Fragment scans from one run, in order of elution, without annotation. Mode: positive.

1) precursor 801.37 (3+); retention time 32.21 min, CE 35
mass/charge    norm. int.
776.76         1000
770.89         922
1021.17        850
879.16         788
1020.51        563
1100.29        410
971.24         347
790.01         341
1099.63        302
727.59         266

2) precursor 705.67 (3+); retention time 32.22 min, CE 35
mass/charge    norm. int.
681.10         1000
675.01         847
971.27         540
878.97         468
879.64         465
962.23         286
648.07         259
671.64         191
641.84         177
972.21         160

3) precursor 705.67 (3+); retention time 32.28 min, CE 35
mass/charge    norm. int.
675.00         1000
681.01         979
879.20         643
971.68         375
962.73         270
970.98         248
648.00         209
880.02         189
671.51         188
642.04         172

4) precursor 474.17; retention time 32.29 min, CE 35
mass/charge    norm. int.
327.13         1000
345.21         230
456.14         160

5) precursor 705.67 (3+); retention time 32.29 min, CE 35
mass/charge    norm. int.
680.87         1000
674.94         938
879.21         763
971.27         600
962.23         492
671.54         287
647.85         285
641.84         261
637.24         102
668.82         88

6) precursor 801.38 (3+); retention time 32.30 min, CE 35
mass/charge    norm. int.
1020.77        1000
879.22         876
776.67         778
770.56         669
789.84         400
727.69         348
1099.93        344
1049.29        241
1021.60        232
733.23         172

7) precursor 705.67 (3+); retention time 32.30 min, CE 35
mass/charge    norm. int.
681.02         1000
879.23         753
675.29         652
971.25         600
962.30         358
674.65         352
647.99         249
641.99         241
671.60         216
972.09         200

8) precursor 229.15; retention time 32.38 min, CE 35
mass/charge    norm. int.
85.85          1000
185.06         293
213.01         201
117.97         84

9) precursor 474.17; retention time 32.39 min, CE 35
mass/charge    norm. int.
327.15         1000
345.13         228
456.20         199

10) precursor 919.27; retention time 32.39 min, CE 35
mass/charge    norm. int.
875.53         1000
900.95         845
800.50         818
449.33         376
342.12         359
508.40         334
643.32         320
757.41         308
312.86         286
303.14         264

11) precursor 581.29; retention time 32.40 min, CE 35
mass/charge    norm. int.
229.15         1000
571.98         384
301.18         318
563.38         251
514.11         242
457.44         190
571.24         160
332.18         150
468.30         137
430.30         133

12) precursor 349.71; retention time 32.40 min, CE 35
mass/charge    norm. int.
340.82         1000
312.24         61
329.22         52
289.71         33

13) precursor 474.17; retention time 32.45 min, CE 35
mass/charge    norm. int.
327.13         1000
345.13         245
456.17         182

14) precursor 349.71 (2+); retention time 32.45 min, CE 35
mass/charge    norm. int.
340.86         1000
606.42         69
312.30         53
303.51         47
329.25         41
681.48         38

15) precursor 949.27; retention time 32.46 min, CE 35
mass/charge    norm. int.
801.66         1000
857.40         856
931.75         830
904.57         820
624.86         625
703.79         572
431.87         277
855.02         217
476.27         172
764.76         172

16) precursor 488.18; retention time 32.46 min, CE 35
mass/charge    norm. int.
471.01         1000
247.17         765
342.25         761
261.20         614
470.33         500
356.98         471
229.03         469
324.05         362
432.20         360
327.20         323

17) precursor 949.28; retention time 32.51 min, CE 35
mass/charge    norm. int.
909.13         1000
656.66         754
828.19         733
490.33         718
931.11         713
810.08         633
874.30         602
751.25         587
895.04         516
648.14         470

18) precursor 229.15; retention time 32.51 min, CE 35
mass/charge    norm. int.
115.89         1000
85.94          51
69.89          33

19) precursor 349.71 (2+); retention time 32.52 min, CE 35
mass/charge    norm. int.
340.80         1000
312.27         58
606.36         55
329.18         55
289.61         42

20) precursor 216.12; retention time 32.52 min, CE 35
mass/charge    norm. int.
198.02         1000
125.95         294

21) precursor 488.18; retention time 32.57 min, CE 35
mass/charge    norm. int.
470.31         1000
341.05         694
469.40         572
260.28         365
479.14         364
241.99         334
444.64         250
342.04         214
452.42         202
355.23         193

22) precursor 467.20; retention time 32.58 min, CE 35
mass/charge    norm. int.
159.94         1000
406.15         638
191.00         524
190.04         348
202.06         269
458.14         261
256.12         256
418.25         234
214.02         231
148.03         229

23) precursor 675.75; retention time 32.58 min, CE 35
mass/charge    norm. int.
542.34         1000
632.23         743
657.23         590
663.86         445
531.57         439
644.52         415
666.62         403
447.22         375
601.94         355
539.76         303

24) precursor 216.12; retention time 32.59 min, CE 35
mass/charge    norm. int.
198.08         1000
125.95         297

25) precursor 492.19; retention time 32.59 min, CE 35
mass/charge    norm. int.
474.46         1000
473.75         673
330.09         494
483.50         421
461.98         383
360.01         374
470.49         332
373.13         299
456.24         270
452.35         248

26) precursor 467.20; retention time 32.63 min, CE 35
mass/charge    norm. int.
159.95         1000
406.17         497
191.10         442
190.02         402
458.09         354
202.01         276
418.23         269
172.06         227
256.05         220
214.14         213

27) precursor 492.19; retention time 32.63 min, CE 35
mass/charge    norm. int.
474.39         1000
360.10         672
475.37         659
473.73         620
447.35         615
373.07         587
417.21         386
399.86         345
343.19         321
385.59         308

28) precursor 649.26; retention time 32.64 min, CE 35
mass/charge    norm. int.
487.29         1000
456.28         523
438.28         413
606.30         310
444.27         203
426.26         193
420.31         188
408.30         119
256.12         98
486.68         98

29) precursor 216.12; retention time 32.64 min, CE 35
mass/charge    norm. int.
198.03         1000
125.95         286

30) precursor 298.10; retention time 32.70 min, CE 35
mass/charge    norm. int.
135.94         1000
162.98         57

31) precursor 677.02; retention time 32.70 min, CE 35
mass/charge    norm. int.
610.11         1000
658.28         373
602.67         228
514.33         221
544.03         170
633.31         164
562.48         162
659.25         162
569.49         154
575.42         136

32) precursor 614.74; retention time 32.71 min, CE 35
mass/charge    norm. int.
597.48         1000
596.18         804
570.44         631
581.09         515
571.24         310
577.14         240
467.99         234
501.05         215
276.17         190
553.06         167

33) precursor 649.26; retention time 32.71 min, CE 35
mass/charge    norm. int.
487.21         1000
438.22         438
456.22         425
420.21         393
606.29         255
426.19         194
444.26         178
408.28         156
256.04         98
631.37         84

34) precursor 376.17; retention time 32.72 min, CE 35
mass/charge    norm. int.
245.02         1000
358.11         380
367.52         117
217.11         76

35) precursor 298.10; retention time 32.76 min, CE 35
mass/charge    norm. int.
135.90         1000
162.97         62

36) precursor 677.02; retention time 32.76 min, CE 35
mass/charge    norm. int.
659.32         1000
557.11         487
632.85         476
599.65         415
586.85         406
658.33         346
515.33         328
609.91         305
416.30         304
489.97         255

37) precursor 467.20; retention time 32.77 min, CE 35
mass/charge    norm. int.
458.34         1000
160.03         596
191.07         427
406.14         352
400.20         208
190.00         197
202.07         173
418.31         171
238.05         165
424.18         140

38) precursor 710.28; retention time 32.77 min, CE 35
mass/charge    norm. int.
495.03         1000
512.86         741
548.22         424
419.21         306
247.12         305
265.08         289
477.10         207
692.06         142
675.17         119
660.23         101

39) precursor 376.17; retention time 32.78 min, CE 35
mass/charge    norm. int.
244.96         1000
358.12         290
367.59         109
217.08         100

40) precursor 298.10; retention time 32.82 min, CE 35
mass/charge    norm. int.
135.92         1000
162.90         58

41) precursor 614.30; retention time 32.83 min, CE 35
mass/charge    norm. int.
570.25         1000
596.31         785
543.09         488
593.87         464
601.41         413
451.41         376
605.07         335
299.95         297
466.78         292
605.92         264

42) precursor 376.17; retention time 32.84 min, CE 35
mass/charge    norm. int.
245.00         1000
358.11         244
217.12         79
367.62         44

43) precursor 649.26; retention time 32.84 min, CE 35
mass/charge    norm. int.
487.29         1000
438.29         464
456.31         437
420.30         310
606.28         252
444.25         245
426.10         164
631.30         108
256.07         104
408.19         91

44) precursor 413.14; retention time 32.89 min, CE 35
mass/charge    norm. int.
281.10         1000
268.22         39

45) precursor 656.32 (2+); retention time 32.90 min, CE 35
mass/charge    norm. int.
527.37         1000
611.83         811
602.79         328
553.32         294
1105.46        268
562.23         230
597.82         103
612.53         85
482.77         85
638.69         82

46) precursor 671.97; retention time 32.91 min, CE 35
mass/charge    norm. int.
539.24         1000
608.69         938
522.33         739
578.27         656
653.53         608
509.20         594
295.45         548
627.31         465
655.29         431
605.25         392

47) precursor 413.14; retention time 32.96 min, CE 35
mass/charge    norm. int.
281.07         1000
268.09         37

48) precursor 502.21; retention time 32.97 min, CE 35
mass/charge    norm. int.
493.35         1000
352.76         702
335.06         520
484.42         423
435.85         420
359.27         342
371.57         298
483.53         229
307.02         178
440.47         152

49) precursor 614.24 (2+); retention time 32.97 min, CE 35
mass/charge    norm. int.
596.10         1000
578.03         470
539.50         460
605.58         417
570.59         402
385.21         304
554.60         254
597.25         245
716.17         237
584.51         225

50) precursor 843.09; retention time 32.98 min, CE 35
mass/charge    norm. int.
696.89         1000
784.95         939
794.41         817
618.46         722
825.70         632
777.18         494
680.36         473
798.57         434
600.30         425
641.41         420

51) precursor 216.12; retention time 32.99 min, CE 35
mass/charge    norm. int.
198.07         1000
125.92         284

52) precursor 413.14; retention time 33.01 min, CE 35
mass/charge    norm. int.
281.09         1000
268.15         34
298.17         31

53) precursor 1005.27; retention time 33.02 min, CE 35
mass/charge    norm. int.
906.64         1000
938.93         823
449.16         628
539.81         615
697.04         504
476.35         503
958.69         499
748.45         470
352.98         462
742.65         450

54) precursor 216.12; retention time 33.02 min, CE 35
mass/charge    norm. int.
198.01         1000
125.93         304

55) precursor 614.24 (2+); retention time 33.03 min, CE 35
mass/charge    norm. int.
595.99         1000
482.26         428
570.28         382
597.09         378
601.36         320
385.21         315
507.78         303
556.11         300
716.01         256
590.78         254

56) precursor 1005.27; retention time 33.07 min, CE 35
mass/charge    norm. int.
961.42         1000
449.25         957
681.24         872
678.87         761
757.01         539
576.98         517
742.44         515
424.13         411
806.42         411
773.33         380

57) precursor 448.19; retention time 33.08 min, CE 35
mass/charge    norm. int.
259.20         1000
301.14         757
430.22         590
284.12         578
406.30         475
319.12         346
431.18         158
302.13         120
388.27         118
277.25         81

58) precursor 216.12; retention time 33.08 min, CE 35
mass/charge    norm. int.
198.03         1000
125.96         289

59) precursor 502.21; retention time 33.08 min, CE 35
mass/charge    norm. int.
335.03         1000
352.71         829
484.26         725
490.10         250
488.24         191
484.96         169
421.04         168
340.42         150
493.24         138
454.42         138

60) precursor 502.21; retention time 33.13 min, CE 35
mass/charge    norm. int.
335.08         1000
352.73         688
493.34         436
484.28         284
464.44         185
438.82         184
491.09         133
467.16         114
440.51         97
355.20         75

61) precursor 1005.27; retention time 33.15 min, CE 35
mass/charge    norm. int.
858.34         1000
987.60         904
299.47         544
696.96         504
843.01         452
742.35         446
872.27         391
869.61         378
657.30         333
370.88         275

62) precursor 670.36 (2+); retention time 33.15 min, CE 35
mass/charge    norm. int.
1013.43        1000
992.57         411
597.01         403
1064.51        313
1093.60        268
587.98         247
796.62         228
547.48         210
544.31         189
1014.43        170

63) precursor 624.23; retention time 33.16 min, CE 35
mass/charge    norm. int.
316.12         1000
478.24         259
462.27         57

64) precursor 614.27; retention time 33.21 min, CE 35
mass/charge    norm. int.
569.85         1000
596.43         867
308.18         653
601.90         573
482.25         334
557.59         295
525.25         294
595.67         281
605.40         259
412.20         223

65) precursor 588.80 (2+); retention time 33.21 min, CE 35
mass/charge    norm. int.
507.85         1000
498.85         113
579.99         41
1014.61        34

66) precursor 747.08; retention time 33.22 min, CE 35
mass/charge    norm. int.
584.14         1000
729.43         970
665.77         961
736.21         914
728.58         708
439.15         617
438.20         581
716.31         570
600.29         535
624.28         490

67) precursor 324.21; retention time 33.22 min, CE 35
mass/charge    norm. int.
268.17         1000
306.10         33
212.11         31

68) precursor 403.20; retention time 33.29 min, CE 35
mass/charge    norm. int.
385.20         1000
233.19         197
328.24         185
393.97         153
327.48         147
285.98         120
189.04         109
284.05         104
240.80         81
389.33         70

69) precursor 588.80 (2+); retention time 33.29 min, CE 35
mass/charge    norm. int.
507.89         1000
498.93         198
1014.53        76
579.97         35

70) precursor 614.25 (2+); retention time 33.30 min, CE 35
mass/charge    norm. int.
596.15         1000
570.32         549
605.53         355
597.29         274
524.90         248
569.41         242
631.53         174
872.71         152
308.15         147
828.74         146

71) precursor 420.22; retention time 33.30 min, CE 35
mass/charge    norm. int.
402.25         1000
408.44         339
403.02         281
407.84         281
411.90         279
222.97         225
410.97         222
367.29         204
385.12         154
377.30         142

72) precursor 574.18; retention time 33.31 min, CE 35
mass/charge    norm. int.
556.09         1000
564.67         51
308.11         44
272.11         42
529.08         41

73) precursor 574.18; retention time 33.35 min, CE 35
mass/charge    norm. int.
556.00         1000
352.14         40
307.97         39
441.22         36

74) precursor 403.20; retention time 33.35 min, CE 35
mass/charge    norm. int.
385.29         1000
394.11         232
284.09         194
233.11         186
327.93         179
351.39         85
189.06         78
215.10         77
383.65         68
241.01         61

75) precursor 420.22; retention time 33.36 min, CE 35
mass/charge    norm. int.
402.32         1000
411.46         531
300.17         248
403.16         212
385.27         211
223.01         166
382.78         154
184.89         150
329.66         138
392.17         137

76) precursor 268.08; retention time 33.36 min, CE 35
mass/charge    norm. int.
133.88         1000
250.01         866
249.01         62
115.91         58
166.00         50
87.85          40
135.96         32

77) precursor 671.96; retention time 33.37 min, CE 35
mass/charge    norm. int.
659.75         1000
653.33         292
654.33         231
385.15         179
616.20         178
472.27         165
573.27         156
663.00         147
621.39         106
608.32         101

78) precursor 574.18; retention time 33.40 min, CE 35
mass/charge    norm. int.
556.02         1000
441.08         34
272.11         31

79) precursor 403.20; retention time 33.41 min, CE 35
mass/charge    norm. int.
385.33         1000
233.15         287
284.03         236
328.09         192
393.68         192
384.67         161
229.05         102
289.33         98
223.08         94
241.06         89

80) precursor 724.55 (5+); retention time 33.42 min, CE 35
mass/charge    norm. int.
879.16         1000
621.70         680
790.19         670
586.70         594
931.78         510
615.61         390
922.72         267
647.91         241
646.61         192
781.09         184

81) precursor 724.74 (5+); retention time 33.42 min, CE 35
mass/charge    norm. int.
879.28         1000
621.54         794
586.51         412
789.94         411
932.24         386
681.00         258
931.44         256
646.58         255
790.69         220
880.10         210

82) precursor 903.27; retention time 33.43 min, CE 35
mass/charge    norm. int.
853.73         1000
835.52         882
832.59         852
820.40         808
888.04         791
784.70         713
855.71         598
588.88         562
614.41         562
329.18         482

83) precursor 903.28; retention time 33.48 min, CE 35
mass/charge    norm. int.
853.57         1000
880.93         856
820.55         832
847.22         642
814.63         592
848.09         511
796.46         355
890.89         311
654.00         305
830.01         300

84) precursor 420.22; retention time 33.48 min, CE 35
mass/charge    norm. int.
410.97         1000
401.94         943
402.89         928
223.10         633
384.49         486
387.40         278
385.29         273
339.74         202
328.14         188
349.60         172

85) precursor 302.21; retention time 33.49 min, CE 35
mass/charge    norm. int.
227.04         1000
199.14         53

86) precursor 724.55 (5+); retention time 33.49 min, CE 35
mass/charge    norm. int.
879.24         1000
621.57         856
790.18         542
586.63         517
931.77         441
706.15         272
615.55         217
680.90         186
839.70         183
674.99         175

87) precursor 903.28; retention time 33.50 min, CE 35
mass/charge    norm. int.
675.57         1000
886.45         777
854.22         671
887.38         623
308.91         564
836.66         528
595.08         444
507.36         411
825.02         409
741.08         379

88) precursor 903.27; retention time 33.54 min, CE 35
mass/charge    norm. int.
820.69         1000
885.52         595
853.47         434
820.08         347
729.35         318
834.53         307
796.86         307
808.68         273
811.14         263
798.56         260

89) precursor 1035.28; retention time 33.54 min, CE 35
mass/charge    norm. int.
899.55         1000
930.67         788
948.72         746
641.02         740
1018.35        639
931.36         450
1017.30        343
530.90         330
505.50         319
670.43         222

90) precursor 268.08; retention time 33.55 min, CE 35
mass/charge    norm. int.
133.94         1000
250.03         959
166.01         65
115.84         62
222.09         56
87.84          55
167.08         37

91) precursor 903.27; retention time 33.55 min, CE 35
mass/charge    norm. int.
675.65         1000
891.53         960
752.95         634
609.23         603
889.57         481
886.59         404
791.97         347
655.22         301
771.21         261
487.21         261

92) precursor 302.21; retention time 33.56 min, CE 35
mass/charge    norm. int.
227.04         1000
199.14         59
284.09         34

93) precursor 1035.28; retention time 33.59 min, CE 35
mass/charge    norm. int.
859.01         1000
998.70         566
833.40         563
594.69         421
1017.58        380
744.10         333
872.19         332
710.31         229
927.00         191

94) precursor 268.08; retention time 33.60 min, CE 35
mass/charge    norm. int.
133.92         1000
250.04         834
249.26         110
165.96         67
115.92         50
87.87          37
222.01         30

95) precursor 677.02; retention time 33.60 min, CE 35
mass/charge    norm. int.
658.40         1000
659.23         752
617.95         366
579.71         169
644.94         156
216.10         153
587.31         143
380.22         143
637.55         140
641.43         136

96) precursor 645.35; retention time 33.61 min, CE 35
mass/charge    norm. int.
344.21         1000
498.29         88
197.01         78
627.26         75
443.35         67
480.24         33

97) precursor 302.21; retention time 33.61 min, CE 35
mass/charge    norm. int.
227.00         1000
199.12         59
284.10         34

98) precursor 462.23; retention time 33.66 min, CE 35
mass/charge    norm. int.
444.16         1000
452.94         294
294.13         248
315.26         218
413.33         183
390.73         170
314.42         163
214.18         161
445.31         158
248.97         138

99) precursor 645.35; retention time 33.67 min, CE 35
mass/charge    norm. int.
344.18         1000
498.24         99
197.08         89
443.33         83
627.10         61

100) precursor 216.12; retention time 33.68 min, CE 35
mass/charge    norm. int.
198.05         1000
125.91         288

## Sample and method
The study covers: Daucus carota, Capsicum annuum, Malus pumila, Brassica oleracea var. italica
Instrument: LTQ-FT (Thermo Fisher Scientific)
This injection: isolate: KDRI2022_SE62_KP010; tissue: peeled fruit; organism: Citrus unshiu
Data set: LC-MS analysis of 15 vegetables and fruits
